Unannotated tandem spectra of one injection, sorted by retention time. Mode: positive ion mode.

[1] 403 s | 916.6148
916.6083=1.00
914.5898=0.60
857.5928=0.07
856.5842=0.14
855.5786=0.09
854.5667=0.12
797.5620=0.03
796.5661=0.06
795.5424=0.05
794.5471=0.04
744.4591=0.05
743.4461=0.03
742.4445=0.04
685.4503=0.03
684.4440=0.05
682.4374=0.03
418.1859=0.05
400.1728=0.06
382.1618=0.03
378.1904=0.10
372.1777=0.04
360.1795=0.08
354.1688=0.04
342.1656=0.04
332.1828=0.08
326.1766=0.04
321.1338=0.04
314.1717=0.06
308.1637=0.02
296.1620=0.03
286.1811=0.03
268.1717=0.02

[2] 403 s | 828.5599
828.5549=1.00
826.5837=0.03
825.5840=0.04
824.5764=0.02
771.5543=0.03
770.5475=0.07
769.5390=0.06
768.5319=0.13
718.4453=0.04
716.4222=0.02
712.4719=0.02
659.4310=0.02
658.4276=0.06
657.4100=0.04
656.4094=0.14
598.4019=0.02
573.3297=0.02
546.3027=0.03
545.2930=0.02
544.2851=0.04
486.2953=0.02
477.3069=0.02
445.2581=0.02
375.1590=0.02
374.1601=0.07
346.1632=0.02
334.1626=0.08
330.1639=0.02
328.1541=0.04
316.1572=0.02
306.1704=0.03
302.1737=0.02
300.1589=0.02
288.1601=0.04
282.1501=0.02
260.1648=0.02

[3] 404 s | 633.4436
633.4385=1.00
631.4449=0.15
523.3186=0.05
522.3092=0.05
521.3052=0.24
409.1859=0.04
353.2269=0.07

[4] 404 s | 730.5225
730.5186=1.00
728.5040=0.24
727.5154=0.07
674.4573=0.07
673.4614=0.28
621.3530=0.06
619.3993=0.04
618.3937=0.15
617.4019=0.03
616.3779=0.05
562.3376=0.05
561.3380=0.16
506.2679=0.03
505.2725=0.06
504.2596=0.03
478.3188=0.04
477.3145=0.17
450.2174=0.03
449.2133=0.08
417.2923=0.05
409.2120=0.03
391.2804=0.15
365.1903=0.05
361.2342=0.05
353.1597=0.08
305.1710=0.04
297.0968=0.22
294.1304=0.13
280.0867=0.03
279.0851=0.47
261.0731=0.13
251.0893=0.06
239.0824=0.03
233.0762=0.11
205.0839=0.04
187.0722=0.04

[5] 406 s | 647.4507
647.4436=1.00
644.4757=0.01
591.3796=0.01
537.3281=0.01
536.3226=0.04
535.3167=0.11
490.3513=0.01
479.2551=0.01
462.2726=0.01
461.2451=0.01
434.2854=0.01
424.2058=0.01
423.1916=0.04
406.2201=0.01
405.1808=0.01
379.2284=0.01
378.2221=0.01
350.1580=0.01
349.1197=0.01
322.1618=0.01
304.1526=0.01
286.1402=0.02
190.1149=0.01

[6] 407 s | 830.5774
830.5673=1.00
828.5502=0.25
773.5142=0.01
772.5516=0.03
771.5496=0.06
770.5496=0.12
769.5397=0.02
768.5309=0.05
718.4480=0.03
716.4382=0.01
712.5136=0.02
711.5249=0.03
710.5302=0.04
659.4229=0.04
658.4238=0.06
656.4077=0.03
599.4036=0.02
598.4019=0.04
575.3482=0.02
547.3026=0.01
546.2996=0.03
486.2793=0.03
391.2089=0.01
374.1537=0.03
352.1736=0.03
335.1638=0.01
334.1617=0.11
332.1511=0.01
316.1564=0.02
306.1674=0.05
295.1173=0.04
288.1576=0.06
277.1050=0.04
270.1448=0.04
260.1634=0.02
242.1516=0.03

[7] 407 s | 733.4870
733.4785=1.00
731.5118=0.41
730.5150=0.52
674.4721=0.06
673.4529=0.09
562.3429=0.04
561.3351=0.11
478.3155=0.10
477.3144=0.25
392.2803=0.06
391.2781=0.29
295.1272=0.04
294.1321=0.11
289.1393=0.05
279.0863=0.14
261.0738=0.08
239.0862=0.16
233.0773=0.06

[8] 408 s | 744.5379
744.5303=1.00
742.5151=0.92
687.4714=0.19
684.5179=0.05
635.3694=0.10
633.4103=0.06
632.4073=0.14
631.3947=0.08
630.3927=0.18
575.3476=0.25
573.3900=0.04
572.3837=0.09
520.2823=0.07
518.2655=0.12
515.3232=0.04
463.2245=0.10
460.2607=0.05
308.1469=0.04
269.1009=0.09
252.0934=0.05
251.0891=0.33
205.0817=0.08

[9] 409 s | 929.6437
927.6155=0.15
925.6345=0.12
871.6174=0.11
870.6001=0.30
869.5950=0.57
868.5825=0.81
816.4741=0.19
810.5731=0.09
809.5707=0.16
808.5678=0.35
758.4732=0.12
757.4637=0.23
756.4582=0.27
748.5314=0.09
697.4325=0.17
696.4433=0.28
645.3461=0.10
644.3342=0.11
584.3218=0.11
486.2774=0.09
408.2022=0.14
391.1925=0.11
390.1885=0.76
373.1821=0.20
372.1765=0.60
367.1823=0.12
354.1661=0.27
349.1750=0.09
345.1797=0.33
344.1834=0.82
336.1535=0.09
327.1747=0.29
326.1724=1.00
317.1694=0.12
308.1626=0.27
298.1794=0.18

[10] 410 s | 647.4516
647.4482=1.00
645.4779=0.02
644.4796=0.02
643.4396=0.01
590.4401=0.01
589.4435=0.05
587.4363=0.01
538.3420=0.01
537.3369=0.06
536.3268=0.04
535.3216=0.13
518.3505=0.01
497.2739=0.01
490.3496=0.02
479.2594=0.01
478.3163=0.01
477.3160=0.05
434.2872=0.01
425.2120=0.01
424.2034=0.02
423.1997=0.06
406.2213=0.01
405.1788=0.02
391.2820=0.02
378.2277=0.01
365.1960=0.01
363.1772=0.01
350.1577=0.01
322.1654=0.02
311.0723=0.01
305.1646=0.01
304.1532=0.03
286.1412=0.03
213.0739=0.04
195.0633=0.01
167.0676=0.01

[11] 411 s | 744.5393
744.5361=1.00
742.5204=0.26
688.4850=0.06
687.4786=0.26
685.5171=0.07
684.5143=0.15
636.3723=0.02
635.3761=0.07
633.4109=0.02
632.4092=0.05
630.3970=0.04
627.4565=0.06
576.3599=0.03
575.3550=0.16
573.3899=0.06
572.3886=0.13
520.2851=0.02
518.2727=0.02
515.3342=0.10
463.2271=0.09
461.2669=0.02
460.2651=0.08
403.2089=0.07
308.1478=0.06
305.1721=0.05
290.1412=0.03
280.1615=0.02
269.1024=0.25
262.1430=0.03
252.0918=0.02
251.0906=0.29
233.0789=0.10
223.0941=0.04
216.1314=0.02
215.0693=0.02
205.0829=0.05

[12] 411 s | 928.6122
928.6100=1.00
925.6316=0.01
924.6320=0.01
871.6149=0.01
870.6064=0.04
869.6029=0.06
868.5897=0.11
817.4871=0.02
816.4973=0.02
810.5767=0.01
809.5845=0.02
808.5714=0.05
757.4644=0.03
756.4583=0.06
697.4479=0.01
696.4451=0.03
644.3425=0.01
636.4171=0.01
584.3133=0.01
408.2021=0.03
391.1922=0.02
390.1874=0.08
373.1808=0.02
372.1815=0.11
354.1705=0.07
349.1701=0.02
345.1858=0.03
344.1874=0.11
336.1562=0.02
327.1742=0.02
326.1742=0.09
317.1767=0.02
308.1691=0.03
298.1791=0.03
281.1597=0.01
280.1702=0.04

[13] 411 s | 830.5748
830.5740=1.00
828.5579=0.46
827.5963=0.06
826.5911=0.09
773.5214=0.04
771.5555=0.08
770.5494=0.13
769.5485=0.03
768.5268=0.07
747.4914=0.03
718.4465=0.03
711.5253=0.03
710.5282=0.05
708.5201=0.06
659.4221=0.03
658.4318=0.05
657.4139=0.04
656.4150=0.03
598.3967=0.03
587.3988=0.03
486.2791=0.05
484.2686=0.04
477.3166=0.06
355.1467=0.05
352.1696=0.03
334.1637=0.11
316.1531=0.03
314.1434=0.04
306.1696=0.04
295.1203=0.08
288.1581=0.08
277.1094=0.07
270.1494=0.03
260.1619=0.04
259.0957=0.05

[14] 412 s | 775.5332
775.5317=1.00
701.4700=0.01
665.4116=0.01
664.4069=0.08
663.4061=0.14
646.3868=0.01
645.4016=0.03
552.2870=0.02
551.2819=0.09
533.2700=0.04
421.1588=0.01

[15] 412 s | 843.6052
784.5628=0.09
783.5573=0.43
782.5536=0.79
731.4557=0.09
730.4490=0.24
724.5272=0.09
723.5320=0.22
722.5325=0.32
671.4294=0.26
670.4257=0.60
611.4082=0.15
610.4069=0.43
588.3548=0.07
587.3500=0.13
559.3101=0.12
558.2985=0.24
527.3309=0.07
499.2867=0.09
498.2801=0.26
365.1763=0.09
364.1768=0.25
347.1664=0.28
346.1650=1.00
329.1565=0.07
328.1534=0.31
319.1673=0.10
318.1705=0.65
310.1436=0.08
301.1610=0.11
300.1591=0.80
291.1574=0.09
283.1471=0.09
282.1491=0.41
273.1515=0.14
272.1646=0.27
254.1559=0.23

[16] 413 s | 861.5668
861.5637=1.00
859.5767=0.09
858.5596=0.17
802.5507=0.11
801.5403=0.21
798.5259=0.04
797.5129=0.05
690.4210=0.08
689.4196=0.19
577.2925=0.11

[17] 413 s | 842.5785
842.5804=1.00
784.5649=0.01
783.5620=0.05
782.5580=0.11
731.4592=0.01
730.4527=0.03
723.5395=0.02
722.5353=0.03
672.4368=0.01
671.4352=0.03
670.4318=0.07
611.4105=0.02
610.4097=0.04
588.3587=0.01
587.3586=0.01
559.3098=0.01
558.3058=0.03
499.2889=0.01
498.2846=0.02
386.1590=0.01
365.1844=0.01
364.1759=0.03
347.1716=0.03
346.1677=0.12
329.1576=0.01
328.1565=0.03
319.1699=0.02
318.1719=0.06
310.1465=0.01
301.1606=0.02
300.1613=0.08
283.1486=0.01
282.1501=0.04
273.1541=0.01
272.1664=0.02
254.1559=0.02

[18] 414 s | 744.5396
744.5424=1.00
742.5253=0.14
687.4819=0.05
685.5256=0.07
684.5178=0.10
682.5000=0.02
635.3860=0.03
633.4200=0.04
632.4172=0.08
630.3996=0.02
627.4603=0.02
576.4260=0.02
575.3614=0.03
573.4019=0.04
572.3929=0.11
570.3776=0.02
523.2572=0.02
520.2907=0.02
518.2758=0.02
515.3341=0.02
463.2328=0.03
461.2735=0.02
460.2689=0.05
403.2120=0.02
400.2541=0.03
381.2286=0.02
348.1449=0.02
346.1277=0.02
308.1534=0.04
290.1393=0.03
269.1023=0.05
262.1479=0.03
251.0926=0.23
233.0819=0.02
216.1283=0.02
205.0839=0.04

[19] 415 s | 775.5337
775.5363=1.00
664.4166=0.08
663.4110=0.14
646.4035=0.02
645.3966=0.03
590.3383=0.01
589.3290=0.02
552.2903=0.01
551.2884=0.05
533.2733=0.04
477.2088=0.02
421.1385=0.02
391.2862=0.02

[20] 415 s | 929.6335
929.6400=1.00
872.6229=0.03
870.6285=0.11
869.6282=0.23
868.5961=0.09
848.6466=0.03
847.6495=0.04
757.4969=0.06
756.4612=0.04
675.4968=0.04
563.3785=0.03
461.2982=0.05
451.2531=0.03
433.3096=0.06
391.1928=0.04
390.1971=0.06
373.1873=0.03
372.1848=0.10
367.1879=0.05
350.1656=0.04
349.1830=0.06
344.1852=0.04
326.1786=0.09
321.1791=0.05
308.1674=0.03

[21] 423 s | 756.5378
756.5363=1.00
698.5136=0.02
697.5140=0.07
696.5129=0.06
645.4133=0.07
644.4122=0.13
585.4009=0.03
584.3961=0.11
532.2934=0.04
514.2780=0.03
473.2707=0.03
472.2714=0.09
360.1382=0.04
320.1481=0.06
292.1447=0.02
274.1454=0.05
256.1291=0.04

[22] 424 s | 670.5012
670.5006=1.00
560.3820=0.02
559.3830=0.06
558.3762=0.19
447.2528=0.05
446.2543=0.07
334.1248=0.03

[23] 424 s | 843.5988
843.6006=1.00
784.5947=0.07
783.5756=0.13
732.4808=0.05
731.4828=0.06
671.4793=0.06
601.4203=0.05
346.1634=0.11
328.1519=0.07
300.1586=0.13

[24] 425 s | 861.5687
861.5649=1.00
859.6014=0.09
858.6008=0.13
857.6024=0.05
803.5691=0.05
802.5520=0.06
801.5511=0.17
749.4481=0.05
745.4781=0.04
690.4385=0.05
689.4243=0.06
670.5058=0.05
351.1094=0.11
333.0979=0.07
323.1136=0.04
311.1081=0.10
305.1046=0.04
293.1745=0.04
265.1082=0.04
217.1023=0.05

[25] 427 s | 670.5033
670.5023=1.00
560.3874=0.01
559.3798=0.06
558.3755=0.19
447.2561=0.03
446.2504=0.11
428.2406=0.01
337.2371=0.01
335.1278=0.01
334.1264=0.03
316.1148=0.01

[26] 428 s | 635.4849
635.4852=1.00
593.4421=0.02
354.2352=0.03
353.2288=0.19
295.1857=0.07

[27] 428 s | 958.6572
958.6541=1.00
956.6371=0.36
902.6218=0.03
901.6061=0.13
899.6373=0.07
898.6373=0.15
897.6371=0.04
896.6181=0.04
842.5897=0.03
841.5856=0.07
839.6155=0.03
838.6183=0.05
789.4772=0.03
787.5110=0.04
786.5128=0.06
729.4477=0.04
670.4296=0.04
575.4189=0.04
407.1850=0.04
406.1841=0.13
389.1731=0.04
388.1746=0.09
386.1652=0.05
367.1368=0.08
361.1960=0.03
360.1812=0.08
349.1276=0.25
343.1721=0.03
342.1717=0.07
332.1852=0.04
331.1179=0.08
321.1339=0.09
314.1721=0.06
303.1230=0.09
296.1694=0.04
285.1113=0.09

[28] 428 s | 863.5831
863.5801=1.00
861.5707=0.78
860.5982=0.09
804.5632=0.07
803.5621=0.15
802.5508=0.11
801.5473=0.13
689.4261=0.07
575.4165=0.05
351.1124=0.10
311.1105=0.25
309.0935=0.08
305.1030=0.07
293.1029=0.14
275.0899=0.09
265.1063=0.08
259.0980=0.12
247.0980=0.07

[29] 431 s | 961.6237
961.6230=1.00
959.6613=0.63
958.6590=0.76
957.6484=0.09
902.6127=0.09
901.6021=0.09
899.6413=0.09
898.6399=0.12
841.5762=0.04
789.4738=0.04
787.5197=0.03
786.5044=0.05
729.4494=0.03
726.4838=0.03
423.2043=0.05
406.1856=0.05
388.1789=0.09
370.1603=0.03
367.1388=0.08
360.1828=0.04
350.1283=0.05
349.1299=0.26
342.1748=0.07
332.1241=0.04
331.1188=0.13
321.1327=0.09
314.1765=0.05
313.1099=0.03
304.1311=0.04
303.1240=0.13
296.1622=0.04
285.1144=0.07
275.1274=0.04
267.1043=0.03
257.1172=0.05

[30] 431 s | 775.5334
775.5346=1.00
773.5516=0.02
719.4666=0.03
665.4264=0.05
664.4144=0.07
663.4101=0.16
609.3574=0.01
607.3474=0.03
589.3315=0.02
552.2853=0.02
551.2826=0.05
496.2177=0.01
493.2808=0.01
391.2834=0.02
267.0903=0.01

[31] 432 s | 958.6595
958.6582=1.00
956.6392=0.28
955.6768=0.03
954.6789=0.05
902.6124=0.04
901.6067=0.06
900.6523=0.02
899.6409=0.07
898.6353=0.11
896.6268=0.04
838.6167=0.04
789.4921=0.05
786.5224=0.04
726.4842=0.03
614.3685=0.02
406.1876=0.06
389.1702=0.03
388.1766=0.06
370.1693=0.03
368.1535=0.02
367.1309=0.06
360.1798=0.06
349.1279=0.21
342.1715=0.10
333.1747=0.02
332.1307=0.03
331.1248=0.08
324.1687=0.03
321.1380=0.05
314.1783=0.05
313.1078=0.05
303.1242=0.13
296.1624=0.03
285.1104=0.07
275.1289=0.02
257.1194=0.03

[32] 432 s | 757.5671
757.5678=1.00
755.5126=0.01
647.4535=0.01
646.4465=0.03
645.4431=0.09
545.3675=0.01
544.3673=0.03
543.3776=0.02
533.3215=0.02
517.3960=0.02
516.3778=0.04
515.3795=0.14
500.3620=0.01
433.2411=0.03
432.2374=0.08
431.2529=0.10
403.2596=0.03
385.2514=0.01
376.2483=0.02
358.2347=0.01
320.1097=0.02
319.1313=0.02
306.2043=0.01

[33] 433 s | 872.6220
872.6208=1.00
870.6070=0.33
816.5775=0.03
815.5633=0.09
814.6006=0.02
813.6016=0.08
812.6008=0.16
810.5885=0.02
763.4706=0.02
761.4924=0.04
760.4957=0.06
759.4972=0.02
756.5270=0.03
703.4382=0.05
701.4760=0.04
700.4760=0.13
699.4593=0.03
698.4510=0.02
648.3773=0.02
644.4133=0.02
591.3100=0.03
589.3555=0.02
588.3514=0.05
378.1531=0.02
363.1665=0.02
362.1580=0.05
360.1424=0.02
323.1137=0.12
316.1566=0.02
305.1035=0.09
295.1201=0.02
290.1769=0.02
288.1608=0.03
287.0922=0.02
277.1114=0.03
259.0988=0.04

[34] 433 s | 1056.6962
1056.6958=1.00
998.6819=0.04
997.6794=0.09
996.6779=0.15
937.6664=0.03
936.6625=0.04
884.5507=0.04
824.5273=0.03
462.2056=0.05
445.2086=0.03
444.2030=0.17
427.1934=0.03
426.1917=0.06
416.2110=0.08
399.2006=0.03
398.1961=0.11
381.1877=0.04
380.1865=0.05
370.2059=0.04
352.1846=0.06

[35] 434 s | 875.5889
875.5915=1.00
873.6289=0.39
872.6252=0.55
871.6113=0.05
816.5758=0.08
815.5692=0.12
813.6058=0.06
812.6091=0.08
763.4684=0.03
760.4976=0.03
704.4489=0.03
703.4420=0.07
701.4831=0.03
700.4795=0.06
644.4188=0.02
643.4189=0.03
591.3142=0.03
588.3529=0.03
445.2612=0.02
362.1626=0.05
324.1184=0.04
323.1166=0.14
306.1076=0.02
305.1040=0.15
287.0935=0.03
277.1094=0.08
259.0973=0.10
231.1031=0.02

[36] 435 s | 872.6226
872.6276=1.00
870.6095=0.22
816.5793=0.04
815.5687=0.14
814.6059=0.02
813.6083=0.10
812.6074=0.15
810.5910=0.03
763.4624=0.05
761.5074=0.03
760.5007=0.06
759.4953=0.03
758.4827=0.04
756.5447=0.03
755.5465=0.04
704.4493=0.02
703.4427=0.10
701.4798=0.05
700.4776=0.12
698.4584=0.02
643.4169=0.03
591.3173=0.04
588.3531=0.04
531.2938=0.02
445.2609=0.03
363.1670=0.02
362.1643=0.08
324.1172=0.02
323.1158=0.17
316.1581=0.03
305.1045=0.17
288.1587=0.03
287.0948=0.04
277.1096=0.05
261.1148=0.03
259.0979=0.11

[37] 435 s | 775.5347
775.5370=1.00
773.5700=0.02
772.5801=0.02
771.5878=0.01
719.4756=0.03
717.5322=0.03
666.4338=0.02
665.4253=0.04
664.4159=0.06
663.4124=0.16
607.3476=0.03
606.3993=0.01
605.4059=0.04
590.3353=0.02
589.3358=0.02
552.2869=0.02
551.2850=0.05
533.2687=0.02
493.2787=0.02
391.2843=0.03
335.2233=0.02
285.0998=0.03
267.0903=0.04
265.0737=0.03

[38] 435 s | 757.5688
757.5639=1.00
646.4540=0.06
645.4442=0.13
544.3759=0.04
516.3857=0.06
515.3859=0.17
432.2477=0.05
431.2520=0.16
403.2551=0.05

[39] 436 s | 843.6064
843.6093=1.00
841.6107=0.03
784.5876=0.06
783.5881=0.13
775.5238=0.06
732.4953=0.05
731.4832=0.08
672.4631=0.05
671.4680=0.04
601.4150=0.08
518.2730=0.03
407.2960=0.05
323.1640=0.06
305.1494=0.09
277.1584=0.04

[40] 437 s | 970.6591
970.6646=1.00
968.6702=0.01
967.6757=0.01
912.6610=0.03
911.6452=0.06
910.6429=0.11
859.5476=0.02
858.5334=0.02
854.5758=0.01
851.6255=0.02
850.6235=0.03
799.5243=0.02
798.5178=0.05
739.4943=0.01
738.4918=0.03
686.3849=0.01
626.3580=0.02
477.3280=0.01
421.2503=0.01
419.1899=0.04
418.1862=0.12
401.1807=0.02
400.1783=0.09
390.1899=0.02
382.1620=0.02
373.1843=0.03
372.1818=0.07
355.1761=0.02
354.1727=0.09
344.1915=0.02
336.1605=0.03
327.1765=0.02
326.1764=0.04
309.1673=0.02
308.1656=0.03
298.1832=0.01

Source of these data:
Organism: Pseudomonas fluorescens
Acquired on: Bruker micrOTOF II
Method: Bruker micrOTOF II LC-MS/MS
Setting: wheat rhizosphere
Study: Large Pseudomonas UK Collection
MassIVE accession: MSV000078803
